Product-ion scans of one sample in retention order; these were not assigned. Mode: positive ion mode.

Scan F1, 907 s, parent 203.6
x = { 108.9, 120.9, 121.8, 140.9, 143.0, 147.1, 148.6, 149.9, 157.1, 157.9, 159.1, 161.0, 161.9, 163.0, 167.1, 170.7, 172.3, 173.0, 175.0, 176.2, 182.6, 183.1, 185.1, 186.0, 187.1, 189.0, 191.8, 203.3 };
RelativeIntensity = { 0.10, 0.23, 0.14, 0.06, 0.12, 0.16, 0.30, 0.19, 0.06, 0.45, 0.43, 0.45, 0.24, 0.28, 0.12, 0.12, 0.17, 0.16, 0.10, 0.13, 0.33, 0.22, 1.00, 0.17, 0.14, 0.09, 0.24, 0.26 };

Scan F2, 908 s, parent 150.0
x = { 103.8, 105.8, 108.1, 109.0, 114.1, 122.0, 129.4, 132.0, 133.0, 138.4, 141.0, 141.8, 150.1 };
RelativeIntensity = { 0.03, 0.33, 0.03, 0.04, 0.03, 0.04, 1.00, 0.05, 0.04, 0.50, 0.07, 0.02, 0.21 };

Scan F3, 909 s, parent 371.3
x = { 111.2, 128.9, 146.9, 191.1, 197.1, 220.1, 223.3, 237.2, 240.9, 251.0, 254.6, 259.0, 260.3, 281.3, 283.8, 295.0, 311.4, 325.3, 326.2, 329.1, 330.4, 330.9, 341.4, 344.3, 353.0, 354.0, 355.0, 371.4 };
RelativeIntensity = { 0.07, 0.88, 0.74, 0.08, 0.07, 0.06, 0.06, 0.04, 0.74, 0.13, 0.09, 1.00, 0.17, 0.11, 0.08, 0.05, 0.04, 0.23, 0.07, 0.05, 0.04, 0.09, 0.04, 0.08, 0.31, 0.12, 0.12, 0.13 };

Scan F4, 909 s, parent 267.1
x = { 100.0, 123.1, 131.0, 139.3, 148.2, 151.2, 154.9, 160.1, 161.4, 183.1, 185.3, 197.2, 201.2, 208.2, 210.7, 211.2, 222.9, 224.1, 225.3, 226.1, 231.2, 234.1, 235.1, 239.3, 240.1, 246.7, 249.0, 267.2 };
RelativeIntensity = { 0.04, 0.04, 0.04, 0.04, 0.09, 0.18, 0.04, 0.04, 0.05, 0.14, 0.12, 0.04, 0.11, 0.11, 0.05, 0.05, 0.16, 0.14, 0.13, 0.08, 0.08, 0.04, 0.16, 0.08, 0.04, 0.15, 1.00, 0.18 };

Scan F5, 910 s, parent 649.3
x = { 185.1, 337.1, 395.4, 414.3, 469.0, 475.0, 514.9, 525.3, 545.0, 571.4, 575.2, 591.1, 602.9, 613.3, 618.9, 631.2, 632.1, 634.2 };
RelativeIntensity = { 0.09, 0.07, 0.15, 0.04, 0.22, 0.03, 0.12, 0.19, 0.20, 0.04, 0.26, 0.07, 0.48, 0.25, 0.45, 1.00, 0.05, 0.17 };

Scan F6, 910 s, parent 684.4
x = { 244.0, 249.2, 287.2, 293.0, 325.3, 367.0, 429.0, 443.1, 461.0, 522.9, 612.1, 620.2, 624.8, 631.0, 666.6, 667.2 };
RelativeIntensity = { 0.19, 0.46, 0.32, 0.07, 0.38, 0.33, 1.00, 0.23, 0.16, 0.03, 0.07, 0.36, 0.18, 0.18, 0.49, 0.38 };

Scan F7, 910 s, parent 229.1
x = { 81.1, 97.1, 109.1, 110.9, 115.0, 128.8, 137.1, 143.0, 146.8, 151.1, 155.0, 167.2, 173.3, 179.2, 183.1, 186.9, 187.8, 193.3, 197.0, 199.1, 208.1, 211.1, 211.6, 212.2, 214.2, 216.8, 220.6, 229.3 };
RelativeIntensity = { 0.03, 0.08, 0.06, 0.36, 0.02, 0.05, 0.02, 0.32, 0.04, 0.13, 0.03, 0.04, 0.04, 0.03, 0.06, 0.10, 0.49, 0.06, 0.10, 0.03, 0.10, 1.00, 0.04, 0.08, 0.05, 0.03, 0.06, 0.20 };

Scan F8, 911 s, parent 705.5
x = { 371.3, 437.6, 457.3, 561.5, 579.7, 630.3, 633.2, 650.9, 651.6, 655.1, 669.2, 687.2, 687.8 };
RelativeIntensity = { 0.03, 0.03, 0.03, 0.06, 0.02, 0.03, 0.04, 0.06, 0.03, 0.10, 0.22, 1.00, 0.03 };

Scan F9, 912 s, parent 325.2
x = { 177.9, 213.0, 237.1, 255.2, 262.3, 268.1, 269.2, 272.1, 273.2, 290.1, 291.2, 307.2, 308.1, 325.2 };
RelativeIntensity = { 0.02, 0.02, 0.05, 0.18, 0.04, 0.14, 0.54, 0.31, 0.23, 1.00, 0.07, 0.23, 0.38, 0.05 };

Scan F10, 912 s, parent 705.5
x = { 296.3, 364.5, 371.3, 372.5, 397.3, 399.2, 420.7, 453.2, 586.3, 630.9, 634.1, 652.3, 670.1, 671.1, 687.9, 688.5, 689.2 };
RelativeIntensity = { 0.05, 0.07, 0.06, 0.15, 0.10, 0.10, 0.03, 0.02, 0.09, 0.04, 0.35, 0.03, 0.58, 0.12, 0.84, 1.00, 0.14 };

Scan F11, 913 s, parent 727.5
x = { 321.6, 411.3, 430.2, 479.5, 481.5, 525.2, 569.4, 612.0, 647.5, 653.3, 665.5, 667.6, 682.1, 691.3, 709.5, 710.4, 724.3 };
RelativeIntensity = { 0.04, 0.39, 0.06, 0.06, 0.03, 0.05, 0.12, 0.09, 0.07, 0.07, 0.62, 0.04, 0.09, 0.26, 1.00, 0.06, 0.02 };

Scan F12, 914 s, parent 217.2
x = { 73.0, 84.9, 115.3, 117.2, 122.9, 126.9, 137.2, 141.3, 145.3, 155.4, 156.8, 157.4, 161.0, 171.0, 171.9, 172.9, 175.0, 175.8, 182.3, 184.9, 188.9, 190.3, 195.2, 195.9, 199.1, 200.0, 205.6, 217.1 };
RelativeIntensity = { 0.06, 0.08, 0.13, 0.05, 0.04, 0.25, 0.09, 0.08, 0.04, 0.05, 0.14, 0.06, 0.18, 0.32, 0.11, 0.18, 0.18, 0.35, 0.03, 0.05, 0.07, 0.06, 0.06, 0.35, 1.00, 0.21, 0.06, 0.67 };

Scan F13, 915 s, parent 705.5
x = { 231.3, 340.0, 354.2, 367.4, 483.2, 545.2, 600.9, 652.9, 657.3, 671.1, 689.3, 690.1 };
RelativeIntensity = { 0.03, 0.04, 0.03, 0.02, 0.06, 0.07, 0.05, 0.11, 0.03, 0.11, 1.00, 0.05 };

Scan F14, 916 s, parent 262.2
x = { 175.1, 216.9, 221.0, 245.1, 246.0 };
RelativeIntensity = { 0.04, 0.14, 0.04, 0.17, 1.00 };

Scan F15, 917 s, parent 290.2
x = { 108.9, 140.9, 143.0, 145.1, 149.2, 157.1, 161.0, 163.0, 166.9, 167.5, 173.3, 179.0, 206.0, 217.2, 221.1, 231.0, 232.3, 233.2, 237.2, 241.1, 242.3, 245.1, 246.0, 249.0, 254.9, 270.4, 273.1, 274.1 };
RelativeIntensity = { 0.09, 0.09, 0.12, 0.09, 0.10, 0.06, 0.18, 0.07, 0.63, 0.07, 0.08, 0.06, 0.13, 0.06, 0.19, 0.23, 0.06, 0.12, 0.10, 0.22, 0.05, 0.44, 1.00, 0.27, 0.06, 0.07, 0.96, 0.12 };

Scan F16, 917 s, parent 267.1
x = { 106.0, 121.1, 136.0, 140.1, 149.4, 156.1, 176.2, 185.0, 194.3, 198.0, 201.1, 205.3, 212.3, 214.2, 221.9, 223.2, 225.2, 226.2, 227.0, 230.1, 232.1, 233.1, 238.5, 245.1, 249.2, 250.1, 252.9 };
RelativeIntensity = { 0.04, 0.10, 0.09, 0.08, 0.05, 0.05, 0.05, 0.20, 0.14, 0.11, 0.17, 0.06, 0.51, 0.03, 0.38, 0.20, 0.35, 0.47, 0.58, 0.12, 0.17, 0.19, 0.04, 0.11, 0.02, 1.00, 0.04 };

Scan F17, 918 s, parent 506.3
x = { 149.2, 245.2, 252.3, 253.2, 263.1, 267.4, 317.2, 332.2, 335.0, 340.3, 344.4, 370.8, 381.3, 386.1, 408.5, 433.0, 444.0, 449.2, 463.2, 463.9, 465.2, 467.7, 470.1, 470.8, 488.2, 489.3 };
RelativeIntensity = { 0.05, 0.46, 0.61, 0.15, 0.25, 0.31, 0.04, 0.67, 0.13, 0.70, 0.26, 0.05, 0.49, 0.34, 0.65, 0.43, 0.40, 0.18, 0.14, 0.06, 0.27, 0.14, 0.29, 0.09, 0.52, 1.00 };

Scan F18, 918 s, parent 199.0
x = { 66.9, 68.8, 71.9, 78.9, 80.9, 82.0, 82.9, 84.0, 85.9, 93.1, 95.0, 96.0, 96.9, 98.0, 100.0, 107.0, 110.9, 114.0, 121.0, 125.0, 128.1, 135.1, 139.1, 156.1, 157.9, 163.0, 181.0, 199.1 };
RelativeIntensity = { 0.12, 0.29, 0.13, 0.16, 0.33, 0.07, 0.63, 0.08, 0.16, 0.32, 0.35, 0.11, 0.67, 0.08, 0.19, 0.35, 0.23, 0.10, 0.35, 0.13, 0.16, 0.09, 0.11, 0.10, 0.46, 0.13, 0.15, 1.00 };

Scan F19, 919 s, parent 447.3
x = { 145.1, 197.2, 252.2, 255.1, 276.9, 278.6, 279.1, 303.5, 307.3, 312.2, 329.1, 331.3, 332.4, 359.3, 361.0, 365.1, 374.5, 377.1, 383.1, 389.3, 390.3, 401.2, 411.3, 412.3, 429.3, 430.5, 438.2, 447.3 };
RelativeIntensity = { 0.02, 0.01, 0.02, 0.01, 0.01, 0.02, 0.08, 0.01, 0.01, 0.01, 0.02, 0.04, 0.01, 0.03, 0.01, 0.02, 0.03, 0.01, 0.01, 0.25, 0.12, 0.05, 0.05, 0.03, 0.08, 0.03, 0.02, 1.00 };

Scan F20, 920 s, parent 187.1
x = { 82.9, 84.9, 87.9, 100.9, 105.0, 110.9, 124.9, 129.0, 130.2, 142.9, 145.8, 169.0, 187.0 };
RelativeIntensity = { 0.03, 0.03, 0.04, 0.14, 0.02, 1.00, 0.04, 0.46, 0.03, 0.03, 0.07, 0.28, 0.05 };

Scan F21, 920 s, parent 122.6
x = { 56.7, 68.0, 75.9, 78.9, 81.0, 87.9, 93.1, 93.9, 95.1, 100.9, 101.5, 104.0, 105.0, 105.7, 110.6, 122.2 };
RelativeIntensity = { 0.07, 0.07, 0.02, 0.27, 0.70, 0.21, 0.08, 0.05, 0.26, 0.29, 1.00, 0.09, 0.07, 0.26, 0.50, 0.33 };

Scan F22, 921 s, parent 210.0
x = { 85.0, 99.0, 109.0, 111.1, 127.0, 128.2, 136.1, 140.8, 149.3, 151.2, 152.4, 154.1, 163.2, 164.8, 168.9, 173.7, 178.1, 179.1, 180.0, 180.6, 182.1, 189.1, 191.3, 192.1, 193.1, 194.1, 201.2, 210.0 };
RelativeIntensity = { 0.03, 0.05, 0.06, 0.04, 0.83, 0.18, 0.07, 0.03, 0.03, 0.04, 0.14, 0.19, 0.12, 0.09, 1.00, 0.23, 0.13, 0.04, 0.06, 0.04, 0.05, 0.23, 0.25, 0.39, 0.16, 0.19, 0.53, 0.52 };

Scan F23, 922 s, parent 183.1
x = { 99.1, 109.0, 118.9, 123.0, 127.0, 137.0, 140.9, 141.8, 147.1, 151.0, 154.9, 162.5, 165.0, 165.9, 171.2 };
RelativeIntensity = { 0.02, 0.03, 0.03, 0.06, 0.05, 0.03, 0.02, 0.58, 0.02, 0.04, 0.22, 1.00, 0.31, 0.03, 0.30 };

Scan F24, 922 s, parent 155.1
x = { 73.0, 80.9, 84.8, 95.0, 97.0, 99.0, 109.0, 110.9, 112.0, 113.0, 113.9, 118.9, 122.9, 127.1, 133.8, 134.5, 137.0, 143.2, 146.1, 155.0 };
RelativeIntensity = { 0.21, 0.05, 0.06, 0.17, 0.06, 0.03, 0.29, 0.11, 0.04, 0.14, 0.09, 0.07, 0.04, 0.13, 0.13, 0.06, 1.00, 0.11, 0.03, 0.64 };

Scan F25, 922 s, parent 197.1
x = { 95.0, 107.0, 133.0, 135.0, 137.1, 150.8, 155.0, 156.0, 161.0, 169.1, 178.1, 179.0, 197.3 };
RelativeIntensity = { 0.02, 0.03, 0.03, 0.51, 0.03, 0.02, 0.05, 0.02, 0.13, 0.03, 0.03, 1.00, 0.04 };

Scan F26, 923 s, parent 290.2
x = { 125.3, 146.2, 149.0, 150.0, 156.1, 179.2, 187.9, 197.1, 203.2, 212.2, 212.8, 216.0, 230.2, 234.2, 237.2, 245.1, 248.7, 249.3, 253.6, 254.4, 255.1, 271.2, 272.0, 272.8, 275.2, 281.0 };
RelativeIntensity = { 0.04, 0.09, 0.03, 0.03, 0.03, 0.03, 0.05, 0.06, 0.03, 0.04, 0.03, 0.05, 0.11, 0.13, 0.05, 1.00, 0.09, 0.05, 0.11, 0.12, 0.04, 0.07, 0.26, 0.11, 0.04, 0.04 };

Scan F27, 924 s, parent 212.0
x = { 94.0, 98.9, 107.1, 111.0, 119.0, 128.8, 129.3, 149.1, 151.0, 152.9, 159.2, 162.1, 165.4, 169.0, 170.1, 170.8, 173.6, 175.4, 176.1, 177.0, 179.2, 188.8, 190.9, 191.6, 193.1, 194.0, 195.2, 212.0 };
RelativeIntensity = { 0.13, 0.04, 0.12, 0.05, 0.15, 0.06, 0.06, 0.05, 0.04, 0.07, 0.04, 0.08, 0.04, 0.14, 0.54, 0.88, 0.06, 0.06, 0.15, 0.04, 0.05, 0.09, 0.04, 0.05, 0.24, 0.37, 0.48, 1.00 };

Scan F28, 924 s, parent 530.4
x = { 181.1, 183.9, 223.9, 243.2, 330.0, 334.6, 353.1, 396.8, 430.4, 437.3, 455.0, 460.9, 461.5, 462.5, 476.3, 485.4, 488.9, 494.5, 512.5, 513.2, 521.7 };
RelativeIntensity = { 0.04, 0.06, 0.07, 0.03, 0.03, 0.05, 0.04, 0.03, 0.04, 0.04, 0.02, 0.03, 0.14, 0.05, 0.10, 0.06, 0.07, 0.04, 0.12, 1.00, 0.16 };

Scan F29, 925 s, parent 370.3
x = { 189.3, 198.2, 199.1, 212.8, 221.2, 235.7, 251.3, 257.7, 277.1, 281.3, 288.9, 299.2, 303.1, 308.2, 311.0, 312.0, 315.8, 317.0, 325.1, 327.2, 328.1, 328.8, 343.1, 352.1, 353.0, 370.4 };
RelativeIntensity = { 0.03, 0.03, 0.03, 0.02, 0.02, 0.03, 0.03, 0.02, 0.05, 0.09, 0.02, 0.23, 0.03, 0.02, 0.02, 0.03, 0.06, 1.00, 0.09, 0.06, 0.16, 0.04, 0.03, 0.22, 0.11, 0.03 };

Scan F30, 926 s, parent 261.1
x = { 163.1, 171.1, 174.3, 175.9, 177.2, 178.3, 179.1, 183.2, 189.0, 199.2, 200.9, 205.9, 207.0, 215.0, 217.1, 219.0, 225.0, 233.1, 242.1, 242.9, 243.7, 261.1 };
RelativeIntensity = { 0.02, 0.03, 0.04, 0.04, 0.03, 0.02, 0.04, 0.02, 0.06, 0.04, 0.03, 0.02, 0.03, 0.05, 0.10, 1.00, 0.02, 0.08, 0.03, 0.25, 0.05, 0.07 };

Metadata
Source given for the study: sea water
Instrument: TSQ Vantage (Thermo Scientific)
Sample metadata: method: reverse phase LC, TSQ Vantage SRM, ESI; setting: coastal bay, surface water; material: surface seawater
Dataset: MetaboLights MTBLS293 - GNPS Metabolites from surface seawater collected in Narragansett Bay
